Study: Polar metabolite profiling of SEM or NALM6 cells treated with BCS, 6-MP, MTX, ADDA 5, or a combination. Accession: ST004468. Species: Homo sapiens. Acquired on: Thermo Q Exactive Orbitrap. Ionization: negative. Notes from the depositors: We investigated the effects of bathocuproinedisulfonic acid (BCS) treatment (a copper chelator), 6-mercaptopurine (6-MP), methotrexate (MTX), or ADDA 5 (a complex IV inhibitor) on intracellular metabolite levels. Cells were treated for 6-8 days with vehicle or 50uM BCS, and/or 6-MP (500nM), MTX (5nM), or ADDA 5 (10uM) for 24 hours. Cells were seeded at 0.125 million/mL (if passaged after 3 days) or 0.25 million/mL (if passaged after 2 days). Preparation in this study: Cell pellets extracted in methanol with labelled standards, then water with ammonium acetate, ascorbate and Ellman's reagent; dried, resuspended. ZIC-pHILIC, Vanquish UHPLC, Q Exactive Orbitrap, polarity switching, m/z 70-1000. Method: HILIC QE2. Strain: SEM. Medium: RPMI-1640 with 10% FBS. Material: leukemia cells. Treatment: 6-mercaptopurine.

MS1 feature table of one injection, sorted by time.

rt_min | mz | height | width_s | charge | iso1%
2.23 | 99.020 | 4.6e5 | 31 | - | -
2.23 | 164.048 | 4.5e5 | 6 | - | -
2.23 | 152.048 | 4.3e5 | 7 | - | -
2.23 | 108.021 | 4.0e5 | 6 | - | -
2.23 | 149.048 | 3.9e5 | 7 | - | -
2.23 | 97.041 | 3.9e5 | 12 | - | -
2.23 | 144.058 | 3.8e5 | 7 | - | -
2.23 | 96.009 | 3.8e5 | 25 | - | -
2.23 | 161.048 | 3.7e5 | 7 | - | -
2.23 | 150.032 | 3.7e5 | 6 | - | -
2.23 | 116.027 | 3.6e5 | 12 | - | -
2.23 | 187.064 | 3.6e5 | 7 | - | -
2.23 | 138.032 | 3.5e5 | 6 | - | -
2.23 | 166.063 | 3.5e5 | 7 | - | -
2.23 | 146.037 | 3.5e5 | 7 | - | -
2.23 | 113.037 | 3.4e5 | 7 | - | -
2.23 | 140.048 | 3.3e5 | 4 | - | -
2.23 | 178.063 | 3.3e5 | 6 | - | -
2.23 | 138.069 | 3.2e5 | 7 | - | -
2.23 | 186.079 | 3.1e5 | 7 | - | -
2.23 | 173.048 | 3.0e5 | 7 | - | -
2.23 | 179.058 | 3.0e5 | 6 | - | -
2.23 | 114.021 | 2.9e5 | 28 | - | -
2.23 | 93.009 | 2.7e5 | 6 | - | -
2.23 | 108.058 | 2.6e5 | 7 | - | -
2.23 | 126.021 | 2.5e5 | 7 | - | -
2.23 | 190.074 | 2.5e5 | 6 | - | -
2.23 | 191.058 | 2.4e5 | 7 | - | -
2.23 | 127.053 | 2.4e5 | 10 | - | -
2.23 | 205.074 | 2.3e5 | 6 | - | -
2.23 | 193.074 | 2.3e5 | 6 | - | -
2.23 | 110.046 | 2.2e5 | 6 | - | -
2.23 | 176.048 | 2.2e5 | 7 | - | -
2.23 | 160.064 | 2.1e5 | 6 | - | -
2.23 | 96.057 | 1.9e5 | 15 | - | -
2.23 | 162.032 | 1.8e5 | 6 | - | -
2.23 | 104.026 | 1.8e5 | 7 | - | -
2.23 | 134.074 | 1.7e5 | 15 | - | -
2.23 | 203.095 | 1.7e5 | 7 | - | -
2.23 | 154.063 | 1.7e5 | 6 | - | -
2.23 | 100.004 | 1.7e5 | 4 | - | -
2.25 | 132.058 | 2.1e6 | 7 | - | -
2.25 | 107.037 | 1.6e6 | 7 | - | -
2.25 | 145.053 | 1.2e6 | 6 | - | -
2.25 | 171.069 | 9.3e5 | 6 | - | -
2.25 | 131.038 | 9.2e5 | 7 | - | -
2.25 | 133.053 | 8.5e5 | 7 | - | -
2.25 | 175.064 | 7.4e5 | 6 | - | -
2.25 | 151.011 | 7.0e5 | 21 | - | -
2.25 | 118.043 | 7.0e5 | 10 | - | -
2.25 | 157.053 | 7.0e5 | 7 | - | -
2.25 | 378.023 | 6.7e5 | 9 | - | -
2.25 | 284.050 | 6.3e5 | 9 | 1 | 16
2.25 | 147.069 | 6.2e5 | 7 | - | -
2.25 | 162.069 | 6.2e5 | 7 | - | -
2.25 | 189.079 | 4.4e5 | 7 | - | -
2.25 | 160.053 | 4.1e5 | 10 | - | -
2.25 | 146.074 | 3.9e5 | 7 | - | -
2.25 | 198.079 | 3.6e5 | 6 | - | -
2.25 | 165.032 | 3.6e5 | 9 | - | -
2.25 | 173.084 | 3.2e5 | 7 | - | -
2.25 | 174.068 | 3.1e5 | 6 | - | -
2.25 | 172.064 | 3.0e5 | 7 | - | -
2.25 | 152.019 | 3.0e5 | 10 | - | -
2.25 | 202.074 | 2.9e5 | 6 | - | -
2.25 | 228.089 | 2.8e5 | 3 | - | -
2.25 | 135.069 | 2.8e5 | 6 | - | -
2.25 | 216.090 | 2.6e5 | 6 | - | -
2.25 | 201.079 | 2.5e5 | 7 | - | -
2.25 | 185.084 | 2.4e5 | 6 | - | -
2.25 | 213.079 | 2.3e5 | 71 | - | -
2.25 | 151.064 | 2.2e5 | 7 | - | -
2.25 | 183.069 | 2.0e5 | 4 | - | -
2.25 | 204.090 | 2.0e5 | 6 | - | -
2.25 | 184.064 | 1.9e5 | 6 | - | -
2.25 | 158.037 | 1.7e5 | 6 | - | -
2.25 | 232.085 | 1.7e5 | 6 | - | -
2.25 | 156.058 | 1.7e5 | 6 | - | -
2.25 | 153.014 | 1.6e5 | 10 | - | -
2.25 | 112.053 | 1.6e5 | 6 | - | -
2.27 | 272.062 | 2.2e6 | 9 | 1 | 13
2.27 | 254.052 | 1.0e6 | 9 | 1 | 11
2.27 | 457.054 | 6.1e5 | 7 | 1 | 21
2.27 | 393.981 | 2.4e5 | 9 | 1 | 24
2.27 | 448.307 | 2.1e5 | 10 | - | -
2.28 | 138.021 | 2.2e6 | 41 | - | -
2.28 | 129.094 | 2.1e6 | 9 | 1 | 7
2.28 | 197.997 | 5.7e5 | 7 | - | -
2.28 | 123.016 | 4.9e5 | 22 | - | -
2.28 | 770.058 | 4.5e5 | 6 | - | -
2.28 | 295.898 | 2.9e5 | 9 | - | -
2.28 | 154.007 | 2.8e5 | 7 | - | -
2.28 | 182.039 | 2.6e5 | 9 | - | -
2.28 | 334.032 | 2.4e5 | 9 | 1 | 15
2.28 | 848.008 | 2.3e5 | 6 | - | -
2.28 | 413.064 | 2.2e5 | 9 | - | -
2.28 | 185.119 | 1.8e5 | 16 | - | -
2.30 | 94.981 | 2.0e6 | 85 | - | -
2.30 | 323.035 | 1.6e5 | 9 | - | -
2.32 | 228.161 | 9.7e5 | 7 | 1 | 13
2.35 | 165.020 | 1.7e5 | 21 | - | -
2.38 | 193.009 | 2.0e6 | 7 | - | -
2.38 | 222.982 | 1.2e6 | 4 | - | -
2.38 | 150.003 | 1.2e6 | 9 | - | -
2.38 | 646.988 | 6.0e5 | 3 | 1 | 29
2.38 | 171.104 | 5.4e5 | 13 | - | -
2.38 | 122.008 | 3.9e5 | 7 | - | -
2.38 | 547.078 | 3.0e5 | 3 | - | -
2.38 | 446.971 | 2.9e5 | 3 | - | -
2.38 | 277.083 | 2.5e5 | 12 | - | -
2.38 | 161.991 | 2.4e5 | 10 | - | -
2.38 | 220.019 | 2.1e5 | 9 | - | -
2.38 | 136.995 | 2.0e5 | 10 | - | -
2.40 | 503.982 | 4.2e5 | 4 | 1 | 22
2.40 | 414.077 | 2.5e5 | 6 | 1 | 22
2.40 | 458.067 | 8.4e5 | 6 | 1 | 22
2.40 | 138.003 | 5.2e5 | 9 | - | -
2.40 | 255.060 | 4.5e5 | 6 | - | -
2.40 | 175.026 | 2.8e5 | 9 | - | -
2.40 | 213.974 | 2.8e5 | 6 | - | -
2.40 | 206.058 | 2.4e5 | 6 | - | -
2.40 | 217.043 | 2.3e5 | 6 | - | -
2.40 | 246.089 | 2.1e5 | 7 | - | -
2.40 | 430.072 | 2.0e5 | 6 | - | -
2.40 | 209.003 | 2.0e5 | 6 | - | -
2.42 | 428.056 | 4.2e5 | 6 | 1 | 30
2.43 | 125.989 | 2.8e6 | 4 | - | -
2.43 | 515.981 | 2.2e6 | 4 | 1 | 23
2.43 | 199.976 | 2.1e6 | 4 | - | -
2.43 | 141.984 | 1.9e6 | 6 | - | -
2.43 | 279.992 | 1.9e6 | 4 | 1 | 15
2.43 | 137.037 | 1.7e6 | 16 | - | -
2.43 | 117.047 | 1.6e6 | 4 | - | -
2.43 | 123.058 | 1.4e6 | 9 | - | -
2.43 | 176.036 | 1.3e6 | 6 | - | -
2.43 | 661.057 | 1.3e6 | 4 | 1 | 38
2.43 | 122.026 | 1.2e6 | 10 | - | -
2.43 | 206.005 | 1.1e6 | 6 | - | -
2.43 | 153.024 | 1.0e6 | 7 | - | -
2.43 | 129.057 | 1.0e6 | 6 | - | -
2.43 | 561.149 | 9.9e5 | 3 | 1 | 14
2.43 | 167.047 | 9.4e5 | 4 | - | -
2.43 | 134.050 | 9.3e5 | 4 | - | -
2.43 | 396.033 | 8.2e5 | 3 | 1 | 13
2.43 | 497.093 | 7.5e5 | 2 | 1 | 22
2.43 | 163.053 | 7.5e5 | 9 | - | -
2.43 | 527.034 | 7.4e5 | 6 | 1 | 19
2.43 | 119.026 | 6.6e5 | 30 | - | -
2.43 | 207.013 | 6.6e5 | 6 | - | -
2.43 | 260.050 | 6.6e5 | 3 | 1 | 4
2.43 | 253.047 | 5.9e5 | 3 | - | -
2.43 | 120.005 | 5.8e5 | 4 | - | -
2.43 | 168.014 | 5.6e5 | 7 | - | -
2.43 | 143.981 | 5.6e5 | 4 | - | -
2.43 | 526.165 | 5.2e5 | 3 | - | -
2.43 | 278.013 | 5.0e5 | 5 | - | -
2.43 | 139.053 | 4.7e5 | 30 | - | -
2.43 | 172.053 | 4.5e5 | 6 | - | -
2.43 | 150.045 | 4.4e5 | 7 | - | -
2.43 | 173.119 | 4.1e5 | 6 | - | -
2.43 | 400.062 | 4.0e5 | 6 | 1 | 20
2.43 | 93.046 | 3.7e5 | 16 | - | -
2.43 | 110.992 | 3.5e5 | 9 | - | -
2.43 | 157.088 | 3.5e5 | 7 | - | -
2.43 | 848.606 | 3.4e5 | 18 | - | -
2.43 | 204.078 | 3.4e5 | 9 | - | -
2.43 | 140.037 | 3.4e5 | 4 | - | -
2.43 | 108.046 | 3.3e5 | 28 | - | -
2.43 | 847.595 | 3.3e5 | 18 | - | -
2.43 | 386.082 | 3.2e5 | 4 | - | -
2.43 | 491.106 | 2.8e5 | 3 | - | -
2.43 | 222.000 | 2.8e5 | 3 | - | -
2.43 | 177.032 | 2.7e5 | 28 | - | -
2.43 | 165.998 | 2.6e5 | 6 | - | -
2.43 | 229.023 | 2.6e5 | 2 | - | -
2.43 | 146.026 | 2.5e5 | 6 | - | -
2.43 | 259.034 | 2.5e5 | 3 | - | -
2.43 | 179.047 | 2.5e5 | 6 | - | -
2.43 | 534.046 | 2.5e5 | 3 | - | -
2.43 | 435.062 | 2.5e5 | 3 | - | -
2.43 | 263.067 | 2.4e5 | 5 | - | -
2.43 | 199.098 | 2.4e5 | 6 | - | -
2.43 | 428.002 | 2.3e5 | 3 | - | -
2.43 | 137.008 | 2.3e5 | 4 | - | -
2.43 | 871.595 | 2.2e5 | 16 | - | -
2.43 | 290.061 | 2.2e5 | 4 | - | -
2.43 | 267.062 | 2.1e5 | 3 | - | -
2.43 | 373.992 | 2.0e5 | 3 | - | -
2.43 | 421.017 | 1.9e5 | 4 | - | -
2.43 | 504.072 | 1.9e5 | 10 | - | -
2.43 | 443.038 | 1.9e5 | 6 | - | -
2.43 | 627.051 | 1.9e5 | 4 | - | -
2.43 | 266.013 | 1.8e5 | 4 | - | -
2.43 | 339.084 | 1.8e5 | 4 | - | -
2.43 | 185.988 | 1.8e5 | 18 | - | -
2.43 | 399.048 | 1.8e5 | 3 | - | -
2.43 | 362.046 | 1.8e5 | 7 | - | -
2.43 | 229.959 | 1.8e5 | 3 | - | -
2.43 | 222.024 | 1.7e5 | 2 | - | -
2.43 | 256.156 | 1.7e5 | 6 | - | -
2.43 | 238.049 | 1.6e5 | 3 | - | -
2.44 | 584.110 | 2.6e5 | 5 | 1 | 54
2.44 | 490.881 | 2.4e5 | 6 | - | -
2.45 | 336.977 | 3.5e5 | 4 | - | -
2.45 | 124.042 | 2.0e5 | 31 | - | -
2.45 | 225.034 | 1.7e5 | 5 | - | -
2.50 | 279.992 | 4.0e5 | 6 | - | -
2.50 | 591.159 | 3.3e5 | 16 | - | -
2.52 | 147.058 | 1.2e6 | 18 | - | -
2.52 | 125.989 | 1.0e6 | 4 | - | -
2.52 | 222.982 | 8.4e5 | 5 | - | -
2.52 | 199.976 | 8.4e5 | 4 | - | -
2.52 | 112.042 | 4.9e5 | 10 | - | -
2.52 | 94.030 | 4.3e5 | 24 | - | -
2.52 | 106.018 | 4.3e5 | 10 | - | -
2.55 | 135.053 | 7.5e5 | 9 | - | -
2.57 | 90.010 | 7.9e5 | 6 | - | -
2.57 | 116.027 | 4.5e5 | 21 | - | -
2.57 | 120.022 | 3.5e5 | 40 | - | -
2.57 | 166.063 | 1.7e5 | 10 | - | -
2.60 | 290.990 | 2.9e5 | 14 | - | -
2.62 | 135.063 | 9.7e5 | 16 | - | -
2.62 | 135.053 | 7.6e5 | 10 | - | -
2.65 | 172.992 | 2.3e5 | 12 | - | -
2.65 | 118.006 | 1.9e5 | 9 | - | -
2.65 | 620.043 | 1.7e5 | 14 | 1 | 31
2.70 | 820.574 | 8.5e5 | 6 | 1 | 40
2.70 | 131.038 | 6.6e5 | 22 | - | -
2.70 | 272.050 | 4.6e5 | 12 | 1 | 16
2.70 | 159.069 | 4.5e5 | 12 | - | -
2.70 | 274.003 | 4.4e5 | 3 | - | -
2.70 | 337.991 | 3.7e5 | 12 | - | -
2.70 | 186.079 | 3.2e5 | 12 | - | -
2.70 | 204.078 | 3.0e5 | 18 | - | -
2.70 | 257.981 | 3.0e5 | 11 | - | -
2.70 | 750.549 | 2.8e5 | 4 | - | -
2.70 | 183.996 | 2.8e5 | 16 | - | -
2.70 | 198.079 | 2.0e5 | 18 | - | -
2.70 | 174.068 | 1.8e5 | 12 | - | -
2.70 | 135.946 | 1.8e5 | 32 | - | -
2.70 | 191.095 | 1.7e5 | 10 | - | -
2.70 | 173.084 | 1.7e5 | 19 | - | -
2.72 | 107.037 | 1.3e6 | 10 | - | -
2.72 | 91.022 | 8.3e5 | 13 | - | -
2.72 | 105.047 | 7.7e5 | 22 | - | -
2.72 | 135.099 | 4.9e5 | 15 | - | -
2.72 | 76.970 | 2.5e5 | 16 | - | -
2.75 | 222.982 | 2.3e6 | 4 | 1 | 9
2.75 | 461.041 | 7.3e5 | 3 | - | -
2.75 | 220.019 | 2.3e5 | 3 | - | -
2.75 | 170.996 | 2.1e5 | 34 | - | -
2.75 | 197.004 | 1.8e5 | 72 | - | -
2.77 | 173.048 | 2.4e5 | 27 | - | -
2.77 | 201.079 | 1.8e5 | 10 | - | -
2.77 | 134.074 | 1.8e5 | 30 | - | -
2.77 | 176.048 | 1.8e5 | 13 | - | -
2.79 | 91.030 | 1.6e6 | 28 | - | -
2.79 | 98.025 | 1.3e6 | 7 | - | -
2.79 | 124.053 | 1.2e6 | 12 | - | -
2.79 | 122.037 | 1.1e6 | 12 | - | -
2.79 | 95.025 | 9.9e5 | 22 | - | -
2.79 | 111.021 | 9.5e5 | 10 | - | -
2.79 | 85.004 | 9.4e5 | 22 | - | -
2.79 | 81.046 | 9.1e5 | 28 | - | -
2.79 | 136.053 | 9.0e5 | 13 | - | -
2.79 | 125.037 | 9.0e5 | 7 | - | -
2.79 | 138.003 | 8.7e5 | 7 | - | -
2.79 | 96.009 | 8.0e5 | 10 | - | -
2.79 | 126.013 | 7.8e5 | 13 | - | -
2.79 | 92.025 | 7.6e5 | 30 | - | -
2.79 | 82.041 | 7.0e5 | 24 | - | -
2.79 | 107.026 | 6.6e5 | 12 | - | -
2.79 | 86.025 | 6.6e5 | 24 | - | -
2.79 | 99.020 | 6.4e5 | 15 | - | -
2.79 | 97.041 | 6.1e5 | 7 | - | -
2.79 | 110.026 | 6.0e5 | 30 | - | -
2.79 | 82.030 | 5.7e5 | 28 | - | -
2.79 | 113.037 | 5.1e5 | 13 | - | -
2.79 | 123.021 | 4.9e5 | 28 | - | -
2.79 | 261.937 | 4.8e5 | 13 | - | -
2.79 | 219.078 | 4.7e5 | 22 | - | -
2.79 | 209.003 | 4.6e5 | 7 | - | -
2.79 | 152.048 | 4.5e5 | 12 | - | -
2.79 | 114.021 | 4.4e5 | 15 | - | -
2.79 | 75.009 | 4.3e5 | 40 | - | -
2.79 | 111.058 | 4.2e5 | 28 | - | -
2.79 | 108.021 | 3.9e5 | 18 | - | -
2.79 | 150.032 | 3.9e5 | 12 | - | -
2.79 | 140.048 | 3.9e5 | 7 | - | -
2.79 | 135.064 | 3.7e5 | 18 | - | -
2.79 | 88.004 | 3.7e5 | 19 | - | -
2.79 | 166.063 | 3.6e5 | 12 | - | -
2.79 | 149.048 | 3.6e5 | 21 | - | -
2.79 | 164.048 | 3.5e5 | 13 | - | -
2.79 | 153.032 | 3.5e5 | 27 | - | -
2.79 | 138.032 | 3.3e5 | 16 | - | -
2.79 | 126.032 | 3.2e5 | 7 | - | -
2.79 | 127.016 | 3.1e5 | 9 | - | -
2.79 | 189.079 | 3.0e5 | 13 | - | -
2.79 | 127.053 | 3.0e5 | 15 | - | -
2.79 | 135.022 | 2.9e5 | 19 | - | -
2.79 | 161.048 | 2.8e5 | 12 | - | -
2.79 | 108.058 | 2.8e5 | 13 | - | -
2.79 | 126.021 | 2.8e5 | 18 | - | -
2.79 | 138.069 | 2.8e5 | 27 | - | -
2.79 | 179.059 | 2.7e5 | 10 | - | -
2.79 | 187.063 | 2.6e5 | 13 | - | -
2.79 | 128.010 | 2.5e5 | 13 | - | -
2.79 | 112.005 | 2.4e5 | 12 | - | -
2.79 | 178.063 | 2.3e5 | 13 | - | -
2.79 | 88.988 | 2.2e5 | 15 | - | -
2.79 | 93.009 | 2.2e5 | 38 | - | -
2.79 | 155.047 | 2.2e5 | 9 | - | -
2.79 | 193.074 | 2.1e5 | 10 | - | -
2.79 | 870.591 | 2.1e5 | 13 | - | -
2.79 | 96.057 | 2.0e5 | 27 | - | -
2.79 | 210.024 | 2.0e5 | 16 | - | -
2.79 | 180.043 | 2.0e5 | 10 | - | -
2.79 | 191.058 | 1.9e5 | 10 | - | -
2.79 | 97.004 | 1.9e5 | 7 | - | -
2.79 | 101.025 | 1.9e5 | 43 | - | -
2.79 | 202.074 | 1.7e5 | 19 | - | -
2.79 | 190.074 | 1.7e5 | 12 | - | -
2.79 | 338.100 | 1.7e5 | 18 | - | -
2.79 | 205.074 | 1.7e5 | 18 | - | -
2.79 | 182.058 | 1.6e5 | 4 | - | -
2.82 | 413.942 | 1.1e6 | 3 | 1 | 12
2.82 | 446.972 | 5.8e5 | 3 | - | -
2.82 | 111.010 | 5.5e5 | 34 | - | -
2.82 | 310.003 | 5.0e5 | 9 | 1 | 15
2.82 | 150.991 | 4.7e5 | 27 | - | -
2.82 | 135.052 | 4.6e5 | 9 | - | -
2.82 | 83.014 | 4.5e5 | 12 | - | -
2.82 | 89.024 | 4.0e5 | 40 | - | -
2.82 | 407.002 | 3.9e5 | 3 | - | -
2.82 | 136.995 | 3.6e5 | 31 | - | -
2.82 | 522.083 | 3.2e5 | 6 | 1 | 34
2.82 | 135.054 | 2.9e5 | 6 | - | -
2.82 | 84.009 | 2.9e5 | 19 | - | -
2.82 | 548.062 | 2.6e5 | 6 | - | -
2.82 | 99.009 | 2.4e5 | 44 | - | -
2.82 | 410.960 | 2.4e5 | 6 | 1 | 10
2.82 | 552.093 | 2.3e5 | 6 | 1 | 26
2.82 | 153.068 | 2.3e5 | 24 | - | -
2.82 | 426.955 | 2.1e5 | 9 | - | -
2.82 | 266.013 | 2.0e5 | 6 | - | -
2.82 | 129.032 | 2.0e5 | 16 | - | -
2.82 | 192.068 | 1.8e5 | 27 | - | -
2.82 | 85.029 | 1.7e5 | 18 | - | -
2.82 | 165.020 | 1.7e5 | 41 | - | -
2.84 | 105.020 | 4.4e5 | 41 | - | -
2.84 | 74.025 | 3.6e5 | 40 | - | -
2.84 | 147.031 | 3.6e5 | 41 | - | -
2.84 | 144.032 | 3.3e5 | 22 | - | -
2.84 | 101.061 | 3.1e5 | 21 | - | -
2.84 | 117.021 | 2.7e5 | 18 | - | -
2.89 | 161.991 | 5.2e5 | 25 | - | -
2.89 | 90.010 | 4.1e5 | 18 | - | -
2.89 | 220.019 | 2.5e5 | 3 | - | -
2.92 | 247.073 | 7.7e5 | 6 | - | -
2.92 | 170.010 | 5.5e5 | 12 | - | -
2.92 | 135.063 | 2.0e5 | 18 | - | -
2.92 | 142.042 | 1.7e5 | 6 | - | -
2.97 | 76.988 | 4.7e5 | 9 | - | -
2.97 | 73.017 | 4.5e5 | 10 | - | -
2.99 | 222.982 | 2.8e6 | 4 | 1 | 8
2.99 | 397.947 | 1.8e6 | 6 | - | -
2.99 | 150.003 | 1.4e6 | 16 | - | -
2.99 | 237.052 | 1.2e6 | 4 | - | -
2.99 | 446.971 | 1.0e6 | 7 | 1 | 18
2.99 | 413.942 | 9.1e5 | 4 | - | -
2.99 | 339.030 | 7.5e5 | 13 | - | -
2.99 | 122.008 | 6.0e5 | 6 | - | -
2.99 | 442.933 | 4.2e5 | 6 | - | -
2.99 | 220.019 | 3.1e5 | 4 | - | -
2.99 | 533.992 | 1.6e5 | 16 | 1 | 32
3.02 | 141.022 | 2.4e5 | 4 | - | -
3.02 | 118.006 | 1.9e5 | 4 | - | -
3.04 | 136.061 | 1.4e6 | 10 | - | -
3.04 | 122.037 | 9.8e5 | 6 | - | -
3.04 | 96.960 | 6.5e5 | 6 | - | -
3.04 | 87.009 | 6.4e5 | 25 | - | -
3.04 | 353.049 | 4.1e5 | 13 | - | -
3.04 | 100.040 | 3.1e5 | 16 | - | -
3.04 | 78.986 | 2.6e5 | 6 | - | -
3.04 | 265.029 | 1.8e5 | 15 | 1 | 7
3.04 | 155.047 | 1.7e5 | 6 | - | -
3.04 | 127.016 | 1.7e5 | 6 | - | -
3.09 | 366.970 | 1.5e6 | 13 | - | -
3.12 | 80.965 | 2.4e6 | 13 | - | -
3.12 | 121.031 | 8.4e5 | 13 | - | -
3.16 | 222.982 | 2.4e6 | 3 | 1 | 6
3.16 | 446.972 | 8.7e5 | 4 | - | -
3.16 | 106.997 | 2.0e5 | 24 | - | -
3.24 | 222.982 | 1.7e6 | 3 | 1 | 8
3.24 | 340.014 | 2.5e5 | 6 | 1 | 9
3.24 | 564.004 | 2.2e5 | 9 | 1 | 21
3.26 | 151.995 | 2.3e5 | 15 | - | -
3.29 | 73.017 | 4.5e5 | 7 | - | -
3.29 | 124.995 | 4.3e5 | 6 | - | -
